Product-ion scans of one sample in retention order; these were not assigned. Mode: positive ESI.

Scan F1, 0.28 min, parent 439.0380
MZ = 381.083, int = 11.0
MZ = 366.106, int = 11.7
MZ = 365.107, int = 100.0
MZ = 365.056, int = 5.1
MZ = 277.087, int = 7.2
MZ = 204.056, int = 7.9
MZ = 203.051, int = 52.3
MZ = 185.044, int = 21.8
MZ = 112.896, int = 9.2
MZ = 98.919, int = 6.8
MZ = 96.922, int = 17.2

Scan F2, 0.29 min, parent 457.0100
MZ = 455.123, int = 13.8
MZ = 381.078, int = 4.1
MZ = 232.922, int = 5.5
MZ = 116.892, int = 9.3
MZ = 114.894, int = 49.9
MZ = 112.896, int = 100.0

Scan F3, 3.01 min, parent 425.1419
MZ = 425.140, int = 100.0
MZ = 327.078, int = 4.9
MZ = 179.029, int = 6.3
MZ = 151.039, int = 13.6

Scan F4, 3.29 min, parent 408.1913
MZ = 325.128, int = 52.0
MZ = 323.119, int = 41.4
MZ = 307.126, int = 50.2
MZ = 281.103, int = 33.5
MZ = 203.054, int = 63.0
MZ = 173.131, int = 100.0
MZ = 149.132, int = 36.1
MZ = 145.102, int = 37.5
MZ = 133.102, int = 86.8
MZ = 120.085, int = 39.2
MZ = 107.084, int = 36.1

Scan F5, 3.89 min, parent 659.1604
MZ = 507.112, int = 10.6
MZ = 418.121, int = 23.8
MZ = 417.119, int = 100.0
MZ = 400.109, int = 11.3
MZ = 399.107, int = 68.8
MZ = 372.115, int = 6.6
MZ = 371.110, int = 17.7
MZ = 353.105, int = 13.5
MZ = 343.118, int = 8.6
MZ = 337.100, int = 5.0
MZ = 319.096, int = 5.6
MZ = 309.111, int = 4.9
MZ = 287.060, int = 6.3
MZ = 269.081, int = 6.5
MZ = 267.107, int = 6.5
MZ = 265.085, int = 5.9
MZ = 253.085, int = 10.8
MZ = 241.087, int = 26.0
MZ = 227.066, int = 6.8
MZ = 225.089, int = 10.1
MZ = 224.084, int = 13.4
MZ = 223.075, int = 20.8
MZ = 213.089, int = 6.1
MZ = 211.072, int = 7.2
MZ = 198.099, int = 6.3
MZ = 197.096, int = 17.1
MZ = 196.086, int = 7.7
MZ = 159.082, int = 7.2
MZ = 139.039, int = 8.1
MZ = 107.047, int = 9.5

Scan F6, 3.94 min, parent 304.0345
MZ = 274.043, int = 46.1
MZ = 257.042, int = 58.3
MZ = 229.046, int = 42.1
MZ = 165.017, int = 44.5
MZ = 153.017, int = 100.0
MZ = 137.022, int = 45.7
MZ = 116.987, int = 35.6
MZ = 98.976, int = 34.0

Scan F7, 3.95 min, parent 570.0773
MZ = 529.096, int = 29.5
MZ = 527.050, int = 7.3
MZ = 521.063, int = 18.7
MZ = 504.062, int = 5.2
MZ = 503.045, int = 15.5
MZ = 488.087, int = 4.7
MZ = 487.087, int = 14.0
MZ = 396.034, int = 4.8
MZ = 395.029, int = 40.7
MZ = 394.988, int = 5.7
MZ = 377.018, int = 24.4
MZ = 359.005, int = 7.2
MZ = 340.998, int = 4.1
MZ = 325.032, int = 47.3
MZ = 324.025, int = 26.5
MZ = 304.052, int = 16.5
MZ = 304.007, int = 4.4
MZ = 303.051, int = 100.0
MZ = 272.046, int = 4.2
MZ = 271.043, int = 33.4
MZ = 227.052, int = 4.5
MZ = 167.035, int = 4.1
MZ = 163.043, int = 4.5
MZ = 127.039, int = 5.6
MZ = 109.029, int = 5.6

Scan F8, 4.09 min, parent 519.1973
MZ = 337.107, int = 10.9
MZ = 319.100, int = 4.6
MZ = 213.089, int = 4.0
MZ = 204.062, int = 9.0
MZ = 164.044, int = 12.1
MZ = 163.039, int = 100.0
MZ = 162.024, int = 6.4
MZ = 145.029, int = 7.5
MZ = 135.042, int = 4.8
MZ = 117.033, int = 4.5

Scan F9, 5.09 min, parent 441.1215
MZ = 339.046, int = 7.3
MZ = 259.097, int = 5.1
MZ = 242.089, int = 16.3
MZ = 241.084, int = 77.5
MZ = 226.060, int = 9.4
MZ = 223.074, int = 5.5
MZ = 214.095, int = 21.7
MZ = 213.091, int = 100.0
MZ = 213.055, int = 6.8
MZ = 211.076, int = 11.2
MZ = 199.075, int = 6.7
MZ = 198.067, int = 11.0
MZ = 197.089, int = 6.8
MZ = 196.084, int = 18.7
MZ = 195.080, int = 74.8
MZ = 186.100, int = 16.4
MZ = 185.097, int = 80.3
MZ = 183.081, int = 5.9
MZ = 182.068, int = 5.4
MZ = 173.057, int = 16.6
MZ = 173.023, int = 9.8
MZ = 171.082, int = 14.3
MZ = 170.071, int = 8.2
MZ = 168.090, int = 7.8
MZ = 167.084, int = 38.4
MZ = 165.068, int = 5.7
MZ = 159.079, int = 5.0
MZ = 158.105, int = 5.7
MZ = 157.101, int = 24.0
MZ = 157.068, int = 7.9
MZ = 152.063, int = 8.5
MZ = 145.065, int = 6.2
MZ = 143.084, int = 13.7
MZ = 142.079, int = 10.7

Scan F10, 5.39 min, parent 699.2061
MZ = 367.114, int = 4.1
MZ = 321.112, int = 4.5
MZ = 261.077, int = 8.4
MZ = 243.065, int = 7.7
MZ = 233.082, int = 5.0
MZ = 215.070, int = 32.3
MZ = 213.091, int = 9.4
MZ = 179.035, int = 4.6
MZ = 127.039, int = 27.7
MZ = 108.052, int = 7.1
MZ = 107.049, int = 100.0

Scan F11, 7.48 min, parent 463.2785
MZ = 338.276, int = 22.6
MZ = 337.272, int = 100.0
MZ = 287.059, int = 10.5
MZ = 263.241, int = 8.8
MZ = 201.047, int = 5.6
MZ = 183.043, int = 8.6
MZ = 135.116, int = 5.4
MZ = 127.017, int = 7.7
MZ = 123.118, int = 7.6
MZ = 97.104, int = 5.0

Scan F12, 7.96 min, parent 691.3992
MZ = 691.405, int = 100.0
MZ = 520.290, int = 3.8
MZ = 519.291, int = 5.7
MZ = 413.179, int = 4.5

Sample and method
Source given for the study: food metagenome
Acquired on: maXis
This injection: method: dilution 1x; material: lettuce
Dataset: GFOP - subsets - Qemistree
